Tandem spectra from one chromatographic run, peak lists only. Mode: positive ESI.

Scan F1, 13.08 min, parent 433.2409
mz,intensity
98.9842,100
377.1774,42
321.1147,19
210.9498,14
320.1124,12
208.9529,11
376.1747,11
377.0878,6

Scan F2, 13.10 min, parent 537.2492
mz,intensity
313.2731,100
155.0104,71
300.0604,21
184.0726,21
375.1553,19
299.0627,18
431.2220,15
369.1819,13
376.1592,13
281.0499,11
98.9846,11
225.0145,11
282.0515,11
432.2219,10

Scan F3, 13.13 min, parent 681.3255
mz,intensity
195.0382,100
663.5187,32
664.4617,15
672.9426,15
531.3397,12
650.4195,8
572.3289,8
679.5333,8
573.4504,8
678.2000,8
499.2846,7
621.3483,6
652.5488,5
543.1705,5

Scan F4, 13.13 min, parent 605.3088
mz,intensity
587.3371,100
363.3280,90
289.2116,83
547.4238,76
317.0054,41
271.2377,27
546.4218,15
335.0275,12
488.1440,9
443.3112,8
509.4284,7
261.1871,7
154.9960,6
267.2232,6

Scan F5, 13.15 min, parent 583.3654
mz,intensity
525.2875,100
565.4407,64
501.2163,21
339.6979,17
341.1609,13
487.3667,8

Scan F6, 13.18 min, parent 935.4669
mz,intensity
448.1744,100
447.1165,89
449.1959,40
488.2687,38
489.3533,35
392.0696,28
391.1351,25
393.1596,22
432.3316,20
487.3380,16
431.2789,16
376.2332,13
375.1020,12
433.2546,9

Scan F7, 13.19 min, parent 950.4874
mz,intensity
488.4921,100
942.4884,97
763.6440,55
947.2344,50
669.1556,44
532.2356,36
582.3113,30
573.2075,26
862.2352,18
931.7284,16
687.4854,14
887.5203,9

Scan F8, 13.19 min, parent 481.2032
mz,intensity
481.2013,100
424.1361,74
425.1384,66
193.0621,61
163.0517,42
179.0465,39
194.0655,32
180.0499,19
161.0360,16
164.0551,15
423.1325,15
195.0667,12
449.1750,7
162.0394,7

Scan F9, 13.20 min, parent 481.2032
mz,intensity
424.1283,100
425.1137,96
423.1848,16
448.2503,15
449.2290,13

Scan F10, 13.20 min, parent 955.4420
mz,intensity
509.2777,100
469.1510,22
509.0927,11
527.1006,4

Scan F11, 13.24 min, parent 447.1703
mz,intensity
391.1006,100
258.9561,33
335.2457,7

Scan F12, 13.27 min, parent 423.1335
mz,intensity
391.1249,100
367.0540,72
178.9695,41
193.0212,28
161.0535,13
393.1082,12
163.0733,11
405.1992,8
273.1342,5
149.0137,4

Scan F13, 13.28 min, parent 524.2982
mz,intensity
339.3074,100
506.2669,37
479.1654,21
463.3346,6

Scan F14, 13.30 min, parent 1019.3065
mz,intensity
541.1420,100
532.3538,25
531.4093,12
959.8578,5
975.6329,5
1001.1758,5
533.3693,5

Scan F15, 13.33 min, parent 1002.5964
mz,intensity
516.3655,100
503.2356,52
991.4396,43
958.5789,41
975.3989,29
984.7175,28
974.3053,27
899.2394,23
457.4394,20
965.4542,20
916.4935,19
777.3883,15
987.0760,14
811.3958,13

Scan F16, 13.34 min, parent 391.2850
mz,intensity
335.0237,100
161.0003,15
361.0570,12
189.0015,4

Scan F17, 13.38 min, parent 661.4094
mz,intensity
586.1526,100
605.5286,69
301.2871,67
570.0869,67
322.4013,67
603.4099,65
551.2306,65
480.3044,62
481.2769,58
291.3577,52
625.2170,45
604.6238,45
283.0304,36
619.3293,35

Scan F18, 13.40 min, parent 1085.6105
mz,intensity
1067.6407,100
537.4276,45
1026.4606,35
1042.5037,31
277.2842,31
1033.7957,30
1036.5327,29
956.4705,29
1051.3060,25
983.3717,25
1058.2190,24
1041.2872,23
1055.4988,23
905.6957,20

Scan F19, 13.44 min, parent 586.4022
mz,intensity
526.3594,100
530.3157,10
487.3120,7
363.2894,6
569.8107,5
546.4321,5
544.3734,5
488.2794,5
568.4120,4

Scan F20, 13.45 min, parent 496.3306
mz,intensity
184.0729,100
104.1070,55
496.3289,45
440.1307,44
185.0766,42
370.1854,38
186.0770,31
105.1104,17
478.3179,15
314.1235,11
439.1278,10
195.0412,9
284.1127,5

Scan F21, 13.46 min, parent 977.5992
mz,intensity
376.1752,100
377.1779,90
375.1699,56
378.1803,44
320.1113,28
321.1151,20
319.1091,19
432.2341,12
433.2364,11
379.1826,6
322.1173,6
310.0728,4

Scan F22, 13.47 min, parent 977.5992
mz,intensity
489.3307,100
488.3641,72
490.4024,65
376.2500,47
433.2512,45
377.2661,38
375.1591,33
434.2573,28
487.3353,27
432.2729,27
491.2901,24
431.1848,18
378.1694,17
320.0473,10

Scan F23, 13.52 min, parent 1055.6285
mz,intensity
547.3295,100
995.6403,97
996.6758,40
1009.4980,24
1038.5957,21
950.5376,13
865.5682,8
592.2256,8
1019.6676,6
333.2819,5
688.3533,4
485.4016,4

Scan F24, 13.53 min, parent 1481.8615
mz,intensity
996.6614,100
995.6473,83
1426.9550,42
1425.9290,21
939.7057,9
997.8407,6
940.7189,5
904.7054,4

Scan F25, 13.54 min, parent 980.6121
mz,intensity
501.2343,100
502.2206,82
494.3289,10
493.3680,5
502.9910,4

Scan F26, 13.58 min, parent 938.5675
mz,intensity
883.4408,100
764.2917,40
430.1497,39
663.1459,36
452.8169,19
900.2399,19
738.8899,18
653.2431,16
203.1887,15
920.4580,11
881.3870,11

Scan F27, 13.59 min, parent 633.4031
mz,intensity
453.3094,100
295.2801,98
389.4011,83
265.2513,75
605.4148,48
615.5474,41
185.0745,33
283.1037,28
601.6371,25
624.2640,23
293.2826,20
350.3636,20
479.2505,20
526.3394,19

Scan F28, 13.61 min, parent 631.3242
mz,intensity
389.3311,100
613.4805,34
469.4051,26
297.2351,20
265.1754,15
371.3366,14
315.3012,13
317.1641,8
345.3769,6
595.3224,5
563.6232,5
341.2828,4

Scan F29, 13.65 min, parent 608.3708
mz,intensity
549.3407,100
553.3458,61
552.6282,43
564.3162,38
591.1786,34
265.2724,26
502.9640,25
548.4482,21
452.9626,19
482.0291,18
435.5032,18
266.2817,18
476.5191,17
320.3105,17

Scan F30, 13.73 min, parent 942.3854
mz,intensity
925.8020,100
924.7703,92
932.7371,47
910.5737,45
501.3007,36
885.9429,20
900.4091,20
837.5414,17
495.5544,16
880.0431,16
805.6292,16
547.1945,15
683.4751,14
804.4220,14

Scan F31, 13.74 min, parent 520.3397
mz,intensity
502.4085,100
184.0489,74
503.1585,5
282.1393,4

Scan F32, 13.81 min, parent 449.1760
mz,intensity
449.1752,100
393.1124,88
161.0360,50
337.0494,42
336.0473,27
162.0396,26
155.0104,24
392.1101,23
179.0464,18
163.0410,17
313.2734,16
136.9998,14
243.0181,11
261.0165,10

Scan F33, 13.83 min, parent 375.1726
mz,intensity
263.0465,100
319.1091,65
375.1713,12

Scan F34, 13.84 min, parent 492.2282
mz,intensity
447.3792,100
436.3646,41
377.0107,31
391.2687,29
401.2005,8

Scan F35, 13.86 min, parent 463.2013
mz,intensity
257.0334,100
463.2004,76
407.1003,28
193.0624,17
111.0205,16
391.0973,14
147.0204,13
163.0514,12
227.0229,11
353.1860,11
117.0096,10
447.1678,10
211.0734,9
179.0471,7

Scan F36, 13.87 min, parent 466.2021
mz,intensity
434.1723,100
410.2648,99
449.2055,70
388.3072,52
409.2069,22
259.0759,20
448.3463,15
433.4388,14
457.3491,9
258.0274,9
436.2977,7
260.1253,7
430.2987,7
387.2813,7

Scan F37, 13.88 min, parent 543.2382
mz,intensity
484.2508,100
146.9816,92
338.2760,29
483.2504,14
97.0757,11
335.0359,11
337.2725,9
513.1108,9
360.2552,8
147.9851,5
392.1075,5
451.1154,5
487.1853,5
409.1295,4

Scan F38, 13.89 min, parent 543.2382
mz,intensity
484.2713,100
483.2653,56
526.2014,8
525.3436,8
487.2050,5

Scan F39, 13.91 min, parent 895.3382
mz,intensity
448.2429,100
447.1965,84
449.1590,75
391.2233,33
392.1455,24
393.1406,15
335.0047,6
877.6874,6
336.0856,5

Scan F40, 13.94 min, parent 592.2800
mz,intensity
574.3232,100
146.0123,41
575.3315,21
128.0132,17
532.3123,11
487.2879,5

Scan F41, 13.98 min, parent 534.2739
mz,intensity
489.3955,100
194.9056,80
170.0518,75
475.4088,70
516.3520,64
433.2881,61
447.2466,54
517.2955,25
380.3428,25
525.4819,23
492.2961,21
478.2807,19
488.4849,17
474.3154,16

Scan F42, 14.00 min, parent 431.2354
mz,intensity
98.9841,100
208.9527,30
375.1710,21
210.9497,14
319.1086,11
311.2570,6
320.9185,5

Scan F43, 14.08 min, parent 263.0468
mz,intensity
245.2971,100
133.1021,6
118.9755,5
219.2242,4
163.1416,4

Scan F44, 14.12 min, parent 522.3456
mz,intensity
184.0730,100
185.0766,37
186.0774,27
522.3450,7

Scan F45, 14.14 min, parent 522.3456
mz,intensity
504.3154,100
183.9838,69
185.0523,24
186.0533,21
461.2831,12
502.3570,10

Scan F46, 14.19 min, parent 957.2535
mz,intensity
511.1252,100
510.1664,31
509.1237,28
495.0834,8
689.2058,5

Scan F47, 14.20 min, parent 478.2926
mz,intensity
423.1396,100
337.2432,92
447.2560,35
460.3488,20
391.1915,6
273.0131,6
341.2905,5
367.1096,4

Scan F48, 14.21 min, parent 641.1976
mz,intensity
195.0357,100
116.9680,26
299.1036,6
529.1755,6
585.2393,5
379.0690,4

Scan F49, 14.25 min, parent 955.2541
mz,intensity
509.0908,100
527.1009,32
493.0598,26
453.0283,7
955.2549,4

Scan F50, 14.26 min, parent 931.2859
mz,intensity
485.1826,100
469.1512,26
391.0981,13
890.8005,8
96.8922,7
452.9126,7
335.0304,7
375.1575,7
553.0943,7
798.2628,7
390.2560,6
172.7905,6
112.9007,6
692.1143,6

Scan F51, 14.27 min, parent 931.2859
mz,intensity
485.2454,100
844.4949,45
469.3323,33
826.4495,28
912.6084,23
843.5851,14
900.5765,13
708.1973,11
913.5076,11
549.4900,10
869.4236,9
901.5232,8
886.4164,8
670.6376,7

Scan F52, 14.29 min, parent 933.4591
mz,intensity
447.2115,100
487.3758,42
391.1630,22
375.2005,18
431.2684,15
485.2604,11
486.3907,10
915.6605,6
259.0722,4

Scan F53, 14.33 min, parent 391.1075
mz,intensity
335.0519,100
160.9770,19
148.9514,6
279.1531,6

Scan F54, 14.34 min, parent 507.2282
mz,intensity
155.0102,100
266.2558,34
335.0311,19
391.0988,15
248.2451,13
447.1617,11
156.0127,9
353.2880,9
265.2522,8
392.0976,8
184.0737,7
464.1973,6
465.6905,5
477.4477,5

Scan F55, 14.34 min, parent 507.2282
mz,intensity
420.2849,100
419.1771,16
265.2077,10
447.2333,10
489.3905,9
449.3131,6
383.1800,6
375.2500,5
266.2039,5
194.8864,5
465.4024,5
446.2577,4
409.3954,4
387.3421,4

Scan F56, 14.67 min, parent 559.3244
mz,intensity
260.9602,100
397.2827,26
299.2490,17
541.2424,9
500.2317,8
379.2285,7
317.2756,6
242.9687,6
499.2582,5

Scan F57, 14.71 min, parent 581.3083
mz,intensity
563.3520,100
339.3128,35
401.2821,24

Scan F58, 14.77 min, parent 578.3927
mz,intensity
520.3566,100
479.2007,16
560.2239,7
561.3229,6

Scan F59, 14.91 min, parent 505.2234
mz,intensity
487.4346,100
352.1079,27
351.2774,20
461.2611,13
423.1983,13
489.3556,10
488.5760,8

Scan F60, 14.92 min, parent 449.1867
mz,intensity
242.9671,100
417.1609,25
393.2010,15
147.0067,6

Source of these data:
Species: Homo sapiens
Instrument: LTQ Orbitrap Velos
Study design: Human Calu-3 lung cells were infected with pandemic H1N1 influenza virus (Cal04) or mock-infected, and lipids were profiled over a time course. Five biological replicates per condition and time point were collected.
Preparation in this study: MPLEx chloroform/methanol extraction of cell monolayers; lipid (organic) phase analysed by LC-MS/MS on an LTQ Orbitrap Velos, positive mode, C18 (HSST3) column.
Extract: MPLEx chloroform/methanol, organic phase (lipids)
Material: cultured lung cells, lipid extract
Strain: Calu-3
Time: 36 h
Method: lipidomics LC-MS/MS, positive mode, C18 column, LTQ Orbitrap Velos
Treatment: mock infection
Data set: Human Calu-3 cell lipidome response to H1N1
